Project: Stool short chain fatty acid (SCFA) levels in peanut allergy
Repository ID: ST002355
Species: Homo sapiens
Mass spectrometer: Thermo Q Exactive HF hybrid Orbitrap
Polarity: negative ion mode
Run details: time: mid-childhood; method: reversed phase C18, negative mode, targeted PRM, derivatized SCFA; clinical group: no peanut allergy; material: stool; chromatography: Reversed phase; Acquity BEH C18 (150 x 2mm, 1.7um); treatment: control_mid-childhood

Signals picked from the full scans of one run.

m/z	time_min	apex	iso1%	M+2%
207.985	8.57	5.3e3	-	-
354.897	8.58	8.0e3	-	-
207.919	8.58	6.3e3	-	-
239.129	8.58	5.8e3	-	-
380.923	8.58	5.2e3	-	-
190.947	8.59	1.7e4	-	-
235.863	8.59	9.7e3	-	-
165.894	8.59	1.5e4	-	-
209.921	8.59	6.7e3	-	-
164.897	8.59	5.9e3	-	-
303.932	8.59	5.8e3	-	-
489.830	8.59	5.7e3	-	-
272.945	8.59	5.1e3	-	-
199.898	8.60	7.3e3	-	-
243.011	8.60	6.1e3	-	-
316.888	8.61	7.9e3	-	-
181.016	8.61	9.6e3	-	-
197.923	8.62	7.9e3	-	-
236.979	8.62	6.2e3	-	-
263.890	8.62	5.7e3	-	-
210.929	8.62	4.9e3	-	-
193.926	8.63	6.7e3	-	-
466.875	8.63	5.1e3	-	-
267.887	8.63	5.0e3	-	-
174.914	8.64	2.3e4	-	-
180.929	8.64	1.0e4	-	-
294.885	8.65	1.1e4	-	-
199.899	8.65	7.5e3	-	-
290.874	8.65	6.1e3	-	-
219.923	8.65	6.0e3	-	-
267.848	8.65	5.9e3	-	-
183.913	8.65	5.8e3	-	-
168.920	8.65	4.8e3	-	-
483.997	8.65	1.7e4	37	-
388.104	8.65	1.6e4	-	-
373.091	8.65	1.5e4	-	-
292.909	8.66	1.1e4	-	-
339.911	8.66	7.8e3	-	-
373.156	8.66	7.5e3	-	-
249.905	8.66	5.9e3	-	-
